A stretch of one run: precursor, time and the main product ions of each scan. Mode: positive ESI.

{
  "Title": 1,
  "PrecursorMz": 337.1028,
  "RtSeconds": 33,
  "peakList": [[119.948, 5], [141.120, 10], [148.081, 5], [152.023, 8], [153.052, 6], [158.921, 7], [158.999, 7], [170.999, 7], [176.096, 7], [177.002, 5], [186.030, 5], [186.920, 4], [213.067, 8], [213.987, 8], [219.020, 5], [228.981, 4], [230.091, 5], [236.913, 6], [237.061, 5], [246.748, 5], [251.967, 7], [265.042, 6], [272.909, 6], [278.963, 4], [291.935, 6], [318.132, 6], [321.910, 14], [329.748, 7], [332.232, 4], [334.199, 5], [335.220, 5], [337.106, 100]]
}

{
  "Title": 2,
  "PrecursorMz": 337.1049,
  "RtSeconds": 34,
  "peakList": [[75.038, 8], [90.949, 7], [117.000, 8], [121.082, 7], [152.998, 8], [158.062, 6], [163.959, 6], [168.047, 9], [176.027, 6], [201.127, 5], [205.094, 5], [215.109, 8], [264.068, 8], [273.162, 6], [282.753, 11], [285.765, 8], [289.022, 7], [289.868, 5], [309.875, 9], [309.951, 8], [322.129, 7], [324.920, 5], [329.204, 6], [335.194, 6], [335.221, 6], [337.104, 100]]
}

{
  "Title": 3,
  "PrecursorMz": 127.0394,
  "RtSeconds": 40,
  "peakList": [[79.104, 5], [81.031, 6], [82.054, 5], [83.085, 5], [84.960, 48], [86.957, 4], [99.947, 3], [102.974, 17], [113.961, 6], [114.045, 8], [117.984, 5], [120.958, 4], [120.982, 9], [124.032, 8], [127.037, 100]]
}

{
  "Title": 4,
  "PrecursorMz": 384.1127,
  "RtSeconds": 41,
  "peakList": [[162.079, 26], [163.078, 5], [167.841, 7], [168.068, 7], [185.024, 6], [192.054, 15], [205.144, 6], [211.027, 6], [226.998, 8], [234.057, 10], [235.067, 6], [240.107, 10], [252.072, 100], [253.075, 12], [254.122, 6], [265.020, 5], [269.985, 7], [270.052, 5], [292.121, 7], [304.988, 6], [313.085, 6], [317.029, 7], [325.914, 5], [331.215, 11], [332.223, 8], [336.010, 5], [339.222, 5], [339.273, 5], [348.159, 6], [350.978, 5], [352.019, 6], [360.256, 5], [360.931, 6], [361.990, 5], [363.209, 6], [384.116, 68]]
}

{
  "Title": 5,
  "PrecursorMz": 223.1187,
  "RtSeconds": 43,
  "peakList": [[139.011, 5], [142.039, 5], [154.934, 5], [158.093, 6], [164.893, 5], [176.067, 5], [176.106, 100], [177.112, 21], [183.061, 4], [208.008, 5]]
}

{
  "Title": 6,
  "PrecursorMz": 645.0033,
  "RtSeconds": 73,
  "peakList": [[177.109, 65], [200.121, 43], [232.797, 35], [290.121, 41], [333.042, 75], [341.743, 63], [354.018, 49], [386.895, 45], [400.128, 63], [402.866, 31], [406.976, 43], [410.107, 33], [434.899, 47], [440.247, 45], [442.510, 49], [460.459, 37], [464.396, 61], [503.435, 100], [513.175, 39], [532.039, 45], [534.623, 45], [537.404, 39], [575.831, 59], [576.773, 49], [594.442, 55], [611.891, 55], [620.652, 37], [633.168, 39]]
}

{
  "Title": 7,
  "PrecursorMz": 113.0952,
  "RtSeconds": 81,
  "peakList": [[90.948, 12], [95.082, 7], [100.940, 8], [107.022, 12], [108.962, 12], [113.097, 100]]
}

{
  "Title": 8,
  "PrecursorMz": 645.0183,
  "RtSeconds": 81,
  "peakList": [[155.000, 42], [155.069, 54], [167.080, 63], [189.966, 81], [255.041, 47], [276.160, 44], [312.037, 42], [346.927, 37], [350.019, 49], [354.831, 47], [388.831, 42], [395.752, 42], [395.869, 56], [399.997, 37], [400.992, 40], [406.088, 49], [419.892, 60], [445.170, 54], [451.368, 77], [456.366, 100], [482.944, 58], [483.373, 72], [506.776, 47], [512.856, 65], [524.811, 58], [530.323, 40], [530.443, 72], [530.671, 51], [543.603, 49], [546.203, 44], [550.730, 51], [561.561, 67], [562.463, 60], [562.896, 49]]
}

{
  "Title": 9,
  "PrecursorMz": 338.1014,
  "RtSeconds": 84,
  "peakList": [[124.972, 62], [177.993, 84], [180.067, 100], [188.927, 81], [202.867, 46], [216.860, 81], [219.025, 65], [219.142, 68], [222.933, 70], [236.993, 95], [245.011, 92], [246.925, 68], [253.049, 51], [265.284, 97], [266.026, 76], [279.920, 54], [289.171, 51], [294.895, 54], [302.042, 84], [312.945, 73], [313.206, 62], [316.866, 54], [332.894, 62], [333.015, 76]]
}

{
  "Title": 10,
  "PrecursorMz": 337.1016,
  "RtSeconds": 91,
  "peakList": [[75.029, 6], [141.058, 6], [257.204, 6], [276.913, 4], [284.999, 4], [286.837, 4], [286.943, 4], [292.905, 7], [311.994, 5], [319.280, 5], [326.007, 5], [335.232, 7], [337.106, 100]]
}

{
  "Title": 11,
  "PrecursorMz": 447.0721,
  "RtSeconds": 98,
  "peakList": [[99.040, 7], [108.046, 9], [121.060, 7], [134.063, 6], [156.011, 22], [157.019, 9], [160.115, 8], [167.211, 12], [174.007, 7], [174.060, 8], [197.998, 7], [226.116, 7], [228.087, 7], [236.984, 7], [248.226, 6], [252.087, 9], [254.101, 6], [271.100, 6], [285.022, 100], [286.022, 24], [287.021, 47], [307.867, 8], [311.964, 6], [318.066, 13], [325.898, 6], [336.079, 6], [346.071, 6], [355.952, 8], [357.790, 8], [366.056, 9], [380.435, 8], [386.413, 10], [396.438, 9], [413.794, 7], [419.094, 8], [445.042, 7]]
}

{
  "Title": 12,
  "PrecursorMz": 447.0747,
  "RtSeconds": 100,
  "peakList": [[86.030, 7], [108.043, 6], [115.956, 8], [127.041, 6], [144.055, 6], [150.002, 8], [152.951, 7], [156.011, 14], [163.056, 7], [225.107, 6], [237.001, 6], [239.216, 6], [252.081, 12], [254.100, 16], [256.888, 7], [285.022, 100], [286.015, 13], [287.022, 44], [288.027, 9], [288.235, 10], [299.875, 6], [353.020, 10], [359.029, 13], [362.944, 6], [371.949, 8], [380.401, 8], [390.410, 10], [407.050, 7], [408.338, 7], [410.953, 7], [411.880, 10], [414.479, 8], [421.862, 9], [425.359, 6], [427.153, 7], [447.069, 8]]
}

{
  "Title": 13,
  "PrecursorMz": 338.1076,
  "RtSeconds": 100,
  "peakList": [[79.009, 17], [130.065, 42], [154.948, 19], [158.060, 14], [160.004, 19], [161.012, 15], [186.919, 12], [198.150, 15], [215.005, 22], [261.038, 22], [275.002, 21], [284.856, 16], [290.971, 12], [304.049, 15], [308.919, 13], [313.223, 27], [328.397, 11], [338.106, 100]]
}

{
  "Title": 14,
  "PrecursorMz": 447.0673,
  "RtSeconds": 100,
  "peakList": [[108.043, 8], [144.055, 7], [156.014, 24], [200.067, 8], [207.957, 10], [210.005, 8], [217.945, 8], [246.118, 7], [252.099, 7], [255.107, 8], [264.036, 6], [274.082, 7], [281.175, 7], [283.106, 7], [285.020, 100], [285.987, 7], [286.015, 9], [286.039, 7], [286.949, 9], [287.017, 23], [298.947, 9], [310.953, 8], [318.060, 18], [319.932, 7], [322.261, 9], [327.026, 10], [343.142, 8], [351.037, 12], [357.312, 9], [371.683, 7], [375.820, 7], [390.906, 8], [417.995, 7], [438.720, 8], [444.204, 7], [447.070, 12]]
}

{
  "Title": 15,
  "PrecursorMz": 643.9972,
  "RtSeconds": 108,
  "peakList": [[100.049, 53], [126.052, 63], [168.063, 55], [175.018, 50], [181.098, 66], [186.083, 74], [241.010, 61], [247.093, 74], [260.027, 92], [273.991, 84], [287.111, 55], [327.007, 61], [355.110, 50], [372.880, 61], [396.955, 76], [407.831, 97], [414.036, 53], [416.303, 50], [422.914, 53], [424.824, 68], [446.857, 71], [462.735, 53], [463.449, 100], [465.191, 79], [468.224, 68], [470.702, 63], [488.090, 68], [520.038, 97], [531.166, 61], [557.543, 63], [578.009, 66], [616.652, 76], [625.634, 82], [628.951, 79], [641.328, 66], [641.361, 79]]
}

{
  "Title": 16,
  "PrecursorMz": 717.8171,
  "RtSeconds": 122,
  "peakList": [[96.043, 5], [126.054, 23], [136.084, 5], [138.056, 62], [144.066, 22], [168.067, 50], [169.133, 7], [186.079, 16], [197.129, 5], [201.127, 4], [204.087, 52], [205.092, 12], [234.137, 4], [261.122, 5], [298.182, 5], [326.911, 4], [345.180, 7], [366.087, 6], [366.141, 100], [367.133, 9], [508.702, 5], [555.759, 4], [589.297, 15], [590.296, 10], [591.319, 4], [704.364, 14], [705.368, 10]]
}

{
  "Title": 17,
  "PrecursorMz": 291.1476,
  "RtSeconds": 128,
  "peakList": [[101.106, 10], [116.070, 6], [137.044, 8], [140.068, 6], [170.997, 6], [173.085, 7], [181.011, 5], [186.099, 7], [204.047, 6], [204.979, 11], [230.122, 4], [233.004, 6], [246.148, 9], [251.011, 6], [257.097, 6], [261.042, 7], [261.099, 18], [265.028, 6], [266.151, 6], [268.922, 6], [280.985, 6], [287.091, 5], [291.147, 100]]
}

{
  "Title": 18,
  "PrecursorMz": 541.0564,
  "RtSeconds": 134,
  "peakList": [[98.979, 4], [108.043, 5], [156.012, 49], [157.012, 14], [194.009, 4], [271.035, 100], [272.037, 5], [273.034, 9], [293.010, 4], [295.138, 4], [345.022, 7], [413.037, 5], [424.034, 5], [427.924, 5], [462.008, 5], [472.947, 4], [494.956, 4]]
}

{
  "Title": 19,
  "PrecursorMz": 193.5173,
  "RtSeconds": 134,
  "peakList": [[92.050, 16], [135.045, 100], [136.049, 23], [150.026, 28], [156.015, 38], [170.959, 17], [170.975, 18], [171.985, 17], [174.965, 17], [182.009, 41], [182.924, 16], [189.997, 23], [191.018, 14]]
}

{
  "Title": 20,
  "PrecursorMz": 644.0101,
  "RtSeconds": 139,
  "peakList": [[99.043, 9], [129.054, 7], [168.067, 7], [197.054, 12], [204.089, 10], [248.137, 10], [314.878, 9], [329.158, 7], [346.905, 7], [354.045, 9], [366.140, 14], [367.144, 7], [435.805, 7], [440.373, 7], [476.204, 8], [477.998, 8], [478.912, 9], [482.799, 14], [486.821, 7], [489.116, 7], [502.924, 7], [515.031, 8], [515.125, 8], [516.018, 9], [526.226, 11], [535.414, 11], [539.895, 10], [552.294, 7], [563.277, 11], [563.800, 8], [564.415, 7], [582.614, 13], [637.268, 8], [641.291, 8], [641.488, 9], [644.009, 100]]
}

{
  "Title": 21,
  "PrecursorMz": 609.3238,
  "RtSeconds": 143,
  "peakList": [[127.088, 25], [155.082, 12], [186.070, 3], [199.116, 5], [204.087, 7], [210.073, 4], [229.154, 8], [230.133, 4], [243.068, 5], [252.134, 9], [253.143, 4], [283.141, 4], [301.064, 5], [325.704, 5], [347.854, 4], [353.186, 8], [366.143, 4], [378.954, 4], [381.178, 19], [382.180, 5], [385.020, 4], [449.093, 4], [467.155, 4], [479.132, 4], [490.073, 4], [491.069, 5], [491.396, 5], [509.738, 5], [515.850, 4], [523.571, 4], [531.830, 4], [534.080, 6], [552.319, 6], [565.672, 4], [607.235, 4], [609.326, 100]]
}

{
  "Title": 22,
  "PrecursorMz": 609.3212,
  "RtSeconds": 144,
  "peakList": [[118.086, 4], [126.055, 8], [127.087, 27], [155.081, 32], [199.117, 6], [203.105, 6], [229.155, 25], [230.165, 6], [247.104, 4], [247.931, 4], [252.131, 14], [278.149, 4], [285.160, 5], [353.192, 6], [369.990, 5], [381.182, 5], [414.996, 5], [419.159, 6], [421.501, 5], [424.109, 5], [437.000, 6], [446.174, 5], [455.254, 5], [457.271, 5], [491.151, 5], [501.115, 4], [517.470, 6], [525.042, 4], [529.331, 7], [529.736, 6], [540.782, 5], [546.844, 5], [570.252, 5], [593.773, 5], [601.877, 6], [609.325, 100]]
}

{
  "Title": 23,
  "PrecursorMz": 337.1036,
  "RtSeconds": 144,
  "peakList": [[135.010, 9], [149.938, 6], [163.045, 6], [177.051, 6], [177.125, 7], [178.987, 8], [189.071, 9], [207.113, 5], [212.987, 5], [218.128, 5], [225.113, 9], [226.954, 6], [228.178, 9], [255.017, 7], [258.970, 8], [259.073, 5], [259.843, 7], [264.003, 9], [269.120, 5], [269.788, 7], [282.943, 8], [286.109, 12], [290.062, 10], [309.163, 12], [312.197, 5], [312.923, 9], [319.190, 6], [322.058, 6], [330.209, 8], [330.909, 8], [331.152, 5], [334.073, 6], [335.234, 5], [337.103, 100]]
}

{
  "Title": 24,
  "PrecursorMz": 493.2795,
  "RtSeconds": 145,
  "peakList": [[86.097, 7], [129.140, 7], [155.117, 16], [184.147, 6], [201.065, 6], [214.182, 6], [222.018, 6], [232.101, 8], [250.928, 7], [251.070, 13], [256.849, 9], [257.251, 10], [259.946, 7], [265.087, 13], [317.103, 6], [323.156, 9], [342.981, 7], [343.034, 10], [348.113, 6], [350.045, 6], [353.331, 12], [376.185, 6], [413.103, 6], [438.493, 9], [446.248, 6], [449.047, 11], [462.211, 7], [464.252, 8], [466.056, 8], [469.062, 7], [475.158, 7], [476.258, 10], [484.225, 8], [488.265, 9], [491.517, 8], [493.278, 100]]
}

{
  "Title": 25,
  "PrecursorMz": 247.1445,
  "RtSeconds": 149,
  "peakList": [[84.080, 18], [85.050, 5], [85.084, 6], [100.075, 7], [112.113, 32], [115.063, 8], [119.051, 11], [120.055, 15], [128.095, 7], [129.140, 22], [132.035, 7], [146.036, 13], [155.118, 45], [168.030, 6], [175.064, 11], [189.067, 8], [191.079, 7], [194.073, 7], [203.094, 9], [207.130, 5], [210.107, 26], [210.927, 5], [217.125, 8], [219.082, 9], [221.948, 7], [222.218, 5], [222.939, 5], [229.203, 30], [230.201, 12], [233.020, 6], [233.136, 7], [235.095, 7], [237.089, 11], [239.114, 7], [239.137, 14], [247.146, 100]]
}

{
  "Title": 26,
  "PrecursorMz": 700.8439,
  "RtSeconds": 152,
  "peakList": [[84.047, 10], [98.061, 13], [108.032, 9], [126.056, 35], [138.055, 94], [140.070, 13], [144.068, 14], [168.070, 19], [169.066, 9], [181.095, 10], [186.078, 43], [199.188, 18], [204.086, 67], [205.087, 11], [206.095, 9], [208.070, 9], [215.135, 15], [246.142, 17], [294.197, 9], [366.143, 100], [367.121, 9], [367.147, 10], [433.442, 11], [444.247, 43], [445.251, 15], [491.281, 11], [493.426, 11], [517.137, 11], [538.793, 26], [619.272, 10], [619.819, 20], [644.020, 13], [663.905, 9], [670.416, 20], [671.395, 11], [700.843, 10]]
}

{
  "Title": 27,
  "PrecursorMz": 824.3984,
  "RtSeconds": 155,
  "peakList": [[138.055, 57], [139.060, 6], [167.939, 7], [168.068, 38], [169.071, 6], [171.114, 10], [181.100, 17], [186.079, 18], [199.111, 14], [204.088, 72], [205.090, 6], [216.100, 6], [294.181, 9], [295.181, 9], [366.141, 100], [367.114, 8], [367.150, 8], [426.241, 9], [462.427, 7], [488.280, 6], [512.108, 6], [512.198, 35], [513.215, 13], [517.456, 6], [545.293, 45], [546.302, 10], [589.308, 9], [661.841, 7], [670.351, 15], [670.846, 10], [686.009, 6], [751.384, 8], [751.863, 18], [771.461, 24], [772.468, 19], [824.395, 12]]
}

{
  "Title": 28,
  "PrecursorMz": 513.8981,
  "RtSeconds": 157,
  "peakList": [[81.036, 19], [84.043, 19], [85.030, 41], [86.096, 98], [87.046, 16], [87.102, 21], [91.039, 18], [115.040, 24], [126.053, 19], [138.056, 84], [168.069, 44], [186.034, 18], [199.182, 100], [204.084, 64], [204.895, 15], [227.075, 24], [227.175, 57], [254.104, 15], [258.137, 17], [260.043, 32], [281.042, 18], [283.137, 25], [295.127, 19], [310.917, 15], [315.138, 20], [341.142, 16], [342.175, 18], [367.165, 15], [382.682, 16], [401.959, 17], [444.222, 16], [462.236, 29], [477.194, 18], [480.249, 28], [495.194, 22]]
}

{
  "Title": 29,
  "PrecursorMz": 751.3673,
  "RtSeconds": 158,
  "peakList": [[126.054, 6], [138.055, 48], [139.060, 4], [144.065, 5], [168.065, 35], [181.098, 5], [186.077, 13], [199.108, 7], [204.087, 60], [205.092, 6], [294.184, 4], [347.201, 4], [366.140, 100], [367.144, 16], [545.293, 25], [546.294, 8], [670.343, 5], [670.844, 6], [751.377, 4]]
}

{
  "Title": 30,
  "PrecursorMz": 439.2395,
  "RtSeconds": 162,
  "peakList": [[86.095, 13], [89.064, 31], [119.050, 44], [129.140, 31], [147.043, 80], [148.042, 12], [195.098, 11], [201.047, 12], [204.109, 40], [210.135, 18], [221.129, 36], [222.096, 12], [225.011, 10], [237.076, 16], [247.069, 14], [274.189, 13], [275.177, 17], [277.185, 10], [285.077, 11], [292.201, 100], [293.207, 10], [302.944, 14], [321.079, 12], [324.133, 15], [334.148, 16], [334.928, 24], [335.090, 11], [342.024, 16], [345.014, 23], [357.182, 12], [382.377, 15], [400.168, 11], [413.394, 15], [436.496, 14], [437.131, 12], [439.237, 47]]
}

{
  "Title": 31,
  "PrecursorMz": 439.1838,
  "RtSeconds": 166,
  "peakList": [[91.058, 5], [119.050, 9], [129.141, 4], [147.015, 6], [147.044, 100], [148.048, 15], [201.051, 5], [204.103, 72], [205.108, 11], [221.124, 14], [251.108, 4], [271.961, 4], [274.198, 6], [275.137, 5], [275.179, 28], [292.201, 65], [293.208, 10], [296.105, 4], [305.115, 6], [392.908, 4], [395.013, 4], [422.248, 4], [439.179, 11]]
}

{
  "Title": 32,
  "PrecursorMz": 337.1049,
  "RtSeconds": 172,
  "peakList": [[86.098, 13], [91.053, 8], [142.117, 4], [152.933, 6], [196.943, 6], [198.040, 6], [235.094, 5], [240.024, 5], [283.687, 5], [288.052, 4], [313.198, 6], [314.933, 7], [315.083, 6], [317.924, 5], [318.861, 5], [325.367, 8], [331.221, 6], [331.896, 8], [335.157, 7], [337.107, 100]]
}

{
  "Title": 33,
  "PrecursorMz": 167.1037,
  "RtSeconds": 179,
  "peakList": [[84.961, 100], [102.971, 18], [105.034, 7], [120.978, 13], [123.046, 11], [125.985, 13], [134.929, 5], [143.966, 10], [143.997, 32], [154.051, 10], [162.004, 4], [167.107, 25]]
}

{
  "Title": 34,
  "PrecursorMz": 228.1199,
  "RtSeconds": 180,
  "peakList": [[84.947, 9], [114.048, 9], [115.060, 7], [134.951, 8], [139.097, 8], [149.013, 5], [162.954, 6], [180.957, 5], [182.118, 100], [183.121, 7], [189.991, 13], [193.126, 7], [197.054, 11], [202.995, 7], [204.143, 9], [205.144, 7], [206.976, 6], [211.070, 9], [211.151, 7], [215.017, 7], [225.013, 6], [228.120, 8]]
}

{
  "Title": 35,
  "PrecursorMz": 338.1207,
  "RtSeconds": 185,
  "peakList": [[83.085, 39], [191.040, 66], [209.078, 36], [217.111, 48], [222.123, 61], [240.030, 100], [243.036, 75], [250.966, 66], [275.142, 57], [291.106, 52], [293.875, 55], [305.907, 48], [308.192, 55], [308.765, 64], [309.370, 55], [311.925, 70], [313.208, 52], [322.044, 48], [331.168, 41]]
}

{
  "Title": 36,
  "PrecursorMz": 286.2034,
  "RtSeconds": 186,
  "peakList": [[84.965, 8], [85.026, 17], [127.037, 8], [141.012, 7], [170.034, 11], [206.991, 9], [207.016, 8], [209.090, 6], [210.149, 6], [216.949, 6], [224.873, 6], [227.122, 9], [227.144, 14], [227.983, 7], [231.069, 8], [232.963, 6], [239.022, 7], [240.202, 7], [247.952, 7], [250.069, 6], [250.945, 8], [251.104, 7], [251.161, 6], [258.938, 10], [259.160, 6], [261.893, 10], [262.008, 5], [264.106, 8], [265.958, 14], [270.251, 7], [272.073, 11], [273.993, 10], [280.945, 6], [283.915, 10], [284.163, 6], [286.201, 100]]
}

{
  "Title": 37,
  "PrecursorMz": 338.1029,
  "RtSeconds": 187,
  "peakList": [[98.059, 35], [163.073, 40], [164.069, 100], [178.131, 47], [183.015, 35], [186.008, 35], [191.826, 40], [201.006, 35], [228.910, 40], [232.992, 49], [252.845, 53], [257.030, 49], [258.944, 30], [261.931, 32], [265.018, 33], [285.910, 32], [286.927, 32], [292.005, 49], [294.330, 33], [295.226, 32], [309.135, 30], [319.882, 30], [323.106, 28], [335.898, 28]]
}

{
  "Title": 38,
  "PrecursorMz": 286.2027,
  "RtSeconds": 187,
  "peakList": [[84.065, 8], [85.028, 84], [86.035, 6], [115.074, 5], [116.990, 5], [127.889, 7], [132.933, 6], [141.003, 6], [150.192, 5], [159.089, 8], [161.085, 8], [167.133, 9], [179.039, 5], [179.108, 7], [180.980, 5], [201.106, 8], [202.898, 6], [203.132, 5], [221.042, 6], [227.032, 6], [227.127, 22], [235.083, 8], [237.104, 8], [240.074, 9], [245.034, 6], [250.944, 9], [251.099, 9], [257.036, 7], [265.097, 16], [269.003, 5], [270.955, 5], [276.936, 6], [279.978, 9], [280.905, 6], [281.074, 7], [286.204, 100]]
}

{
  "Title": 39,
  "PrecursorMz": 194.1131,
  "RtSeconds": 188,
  "peakList": [[105.031, 27], [110.974, 19], [135.042, 100], [135.925, 23], [136.008, 21], [152.061, 26], [162.988, 19], [167.999, 21], [170.030, 37], [170.982, 55], [175.044, 30], [178.084, 28]]
}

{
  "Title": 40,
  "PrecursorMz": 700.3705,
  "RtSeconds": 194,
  "peakList": [[125.075, 4], [129.142, 5], [146.028, 12], [154.169, 5], [155.119, 5], [156.103, 6], [159.085, 4], [196.152, 5], [201.125, 10], [224.071, 4], [224.131, 6], [226.133, 5], [266.151, 25], [266.203, 5], [274.092, 5], [282.712, 4], [311.081, 5], [316.136, 4], [379.218, 5], [425.761, 4], [456.198, 4], [472.282, 6], [486.232, 5], [490.313, 5], [500.264, 5], [500.310, 4], [587.296, 4], [588.698, 4], [598.077, 4], [619.514, 4], [623.046, 4], [644.001, 10], [655.389, 5], [682.361, 5], [698.064, 4], [700.369, 100]]
}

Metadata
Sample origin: Homo sapiens
MS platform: impact
Sample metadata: method: C18 reverse phase, ESI positive, Maxis Impact HD; time: day 24; material: feces; extract: ethanol-water (9:1); clinical group: healthy
Study: Malawi Legume Study
Keywords: Stool, metabolomics
